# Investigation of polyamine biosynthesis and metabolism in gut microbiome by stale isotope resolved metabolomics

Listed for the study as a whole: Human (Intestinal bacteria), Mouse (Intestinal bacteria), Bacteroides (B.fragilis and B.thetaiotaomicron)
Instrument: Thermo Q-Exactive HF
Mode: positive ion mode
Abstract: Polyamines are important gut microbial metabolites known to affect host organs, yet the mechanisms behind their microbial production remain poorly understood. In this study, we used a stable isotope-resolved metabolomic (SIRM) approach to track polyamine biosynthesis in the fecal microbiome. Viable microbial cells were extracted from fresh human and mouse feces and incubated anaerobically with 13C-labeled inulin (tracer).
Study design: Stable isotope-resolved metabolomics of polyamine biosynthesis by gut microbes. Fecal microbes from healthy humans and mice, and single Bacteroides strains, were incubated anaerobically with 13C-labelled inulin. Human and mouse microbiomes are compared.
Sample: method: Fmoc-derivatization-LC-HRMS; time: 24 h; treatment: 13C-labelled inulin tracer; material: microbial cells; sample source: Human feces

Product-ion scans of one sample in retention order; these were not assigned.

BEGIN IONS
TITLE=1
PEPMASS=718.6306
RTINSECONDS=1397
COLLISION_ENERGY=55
76.9711 75
99.1075 84
100.0103 82
137.8969 95
184.8315 100
305.0210 90
440.9818 95
END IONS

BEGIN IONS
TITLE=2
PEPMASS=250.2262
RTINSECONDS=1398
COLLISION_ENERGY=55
55.1909 80
58.5852 74
78.1443 83
102.8705 95
131.1251 94
156.7013 100
188.2711 93
END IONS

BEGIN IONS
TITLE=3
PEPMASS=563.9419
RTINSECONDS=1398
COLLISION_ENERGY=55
72.0519 74
101.9776 100
115.0742 91
223.7617 93
END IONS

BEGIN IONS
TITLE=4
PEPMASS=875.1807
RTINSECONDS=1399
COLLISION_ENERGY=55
69.9993 79
94.9968 71
512.2691 85
592.7657 100
END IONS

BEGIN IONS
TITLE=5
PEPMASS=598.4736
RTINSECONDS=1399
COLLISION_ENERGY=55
95.9779 85
217.2588 90
253.7846 89
581.0564 100
END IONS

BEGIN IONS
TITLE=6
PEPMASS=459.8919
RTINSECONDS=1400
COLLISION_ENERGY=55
53.9653 76
66.9692 81
84.9886 100
283.0614 91
END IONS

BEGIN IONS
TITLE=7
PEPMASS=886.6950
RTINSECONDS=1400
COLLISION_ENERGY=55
91.9844 72
131.1040 72
183.9693 84
266.1035 100
333.3910 76
498.8572 85
529.5989 93
END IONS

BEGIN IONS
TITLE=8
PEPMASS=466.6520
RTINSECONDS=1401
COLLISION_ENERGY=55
54.2219 70
54.2439 72
75.1340 76
90.1612 72
90.7110 68
141.7411 78
153.2733 77
162.6538 85
192.5434 87
269.3004 84
419.5932 100
END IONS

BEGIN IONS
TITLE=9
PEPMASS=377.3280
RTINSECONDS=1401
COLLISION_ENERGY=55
64.0207 94
72.2951 86
75.7721 79
84.2435 80
85.5546 86
101.3591 88
266.6632 90
326.3343 100
END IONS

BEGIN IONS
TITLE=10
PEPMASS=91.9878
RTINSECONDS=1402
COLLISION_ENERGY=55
50.5203 100
55.9738 78
69.0392 84
74.8030 98
85.1358 82
87.1535 92
END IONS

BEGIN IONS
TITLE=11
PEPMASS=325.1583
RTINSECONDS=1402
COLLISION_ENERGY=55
53.4979 76
87.2233 88
120.2786 100
141.7699 87
172.0069 99
195.1047 100
250.3028 90
END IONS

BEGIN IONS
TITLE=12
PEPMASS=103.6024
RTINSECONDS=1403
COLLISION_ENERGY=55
53.0394 50
77.0390 8
81.0340 6
95.0495 100
END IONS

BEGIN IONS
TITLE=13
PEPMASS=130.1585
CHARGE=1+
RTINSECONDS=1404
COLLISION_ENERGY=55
69.8900 97
69.8948 100
70.8982 91
72.0850 96
END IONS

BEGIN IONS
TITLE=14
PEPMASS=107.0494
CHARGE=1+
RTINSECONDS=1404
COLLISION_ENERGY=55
64.8523 80
72.1243 84
76.8349 88
91.7312 94
102.8321 92
105.3328 100
END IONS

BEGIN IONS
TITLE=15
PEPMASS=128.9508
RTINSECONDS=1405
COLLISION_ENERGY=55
61.7902 92
84.1489 93
90.2637 86
102.9227 100
115.6775 90
END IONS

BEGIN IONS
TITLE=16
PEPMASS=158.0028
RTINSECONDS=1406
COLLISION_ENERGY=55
52.6733 93
71.1504 100
END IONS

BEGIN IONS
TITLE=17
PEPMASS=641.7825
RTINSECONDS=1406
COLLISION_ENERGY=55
58.8086 97
60.4367 97
72.5290 96
79.3565 91
108.8006 100
128.5710 89
132.9711 98
189.2958 99
200.1096 86
228.7121 89
261.5450 96
END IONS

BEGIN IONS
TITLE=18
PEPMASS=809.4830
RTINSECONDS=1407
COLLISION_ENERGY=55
150.8656 78
188.0323 80
390.3611 100
631.8151 96
END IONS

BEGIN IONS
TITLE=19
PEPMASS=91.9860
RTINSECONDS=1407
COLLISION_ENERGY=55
53.5980 81
75.5404 100
83.6128 83
END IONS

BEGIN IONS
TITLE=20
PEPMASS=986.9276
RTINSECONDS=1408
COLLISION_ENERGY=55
107.0495 84
170.2073 88
342.7897 100
738.9333 86
787.8562 90
END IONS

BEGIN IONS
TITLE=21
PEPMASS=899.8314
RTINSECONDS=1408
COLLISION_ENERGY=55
66.9459 86
103.1037 86
202.2443 82
490.5370 100
612.9442 92
END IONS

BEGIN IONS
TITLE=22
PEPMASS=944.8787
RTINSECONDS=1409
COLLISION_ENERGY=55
178.9843 77
422.8200 100
632.6443 92
745.9694 90
920.2015 98
END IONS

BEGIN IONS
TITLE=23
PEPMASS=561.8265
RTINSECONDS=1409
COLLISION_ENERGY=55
392.1823 88
401.3007 100
443.5132 81
481.0216 86
END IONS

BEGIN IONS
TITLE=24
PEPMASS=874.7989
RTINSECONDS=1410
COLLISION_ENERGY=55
131.0539 78
491.0558 100
500.3495 92
608.6146 98
END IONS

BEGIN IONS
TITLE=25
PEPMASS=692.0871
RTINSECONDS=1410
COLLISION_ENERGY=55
100.8705 72
114.0533 80
192.2372 79
194.0025 70
259.0829 83
299.8637 74
336.2925 78
356.0572 71
629.7309 80
647.9028 100
END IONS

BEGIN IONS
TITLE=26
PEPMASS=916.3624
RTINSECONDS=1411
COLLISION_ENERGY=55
65.0857 60
88.9274 86
306.9914 85
365.7907 86
829.8026 100
912.5169 95
END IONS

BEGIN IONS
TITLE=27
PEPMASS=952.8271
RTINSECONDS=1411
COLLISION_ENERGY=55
94.9452 78
201.9987 100
269.9112 86
309.0749 89
366.2425 89
END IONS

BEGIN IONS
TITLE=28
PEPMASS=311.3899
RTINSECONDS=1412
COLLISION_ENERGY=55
51.7922 81
53.1401 66
87.7431 83
94.0141 100
94.4025 78
END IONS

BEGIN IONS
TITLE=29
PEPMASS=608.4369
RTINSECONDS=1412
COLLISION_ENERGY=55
51.5372 82
73.9333 71
74.3625 81
74.3777 84
86.8373 79
113.0299 86
129.2428 85
482.5434 100
END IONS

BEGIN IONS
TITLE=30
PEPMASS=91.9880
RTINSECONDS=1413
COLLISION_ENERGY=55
51.0909 77
75.9679 100
88.3582 89
END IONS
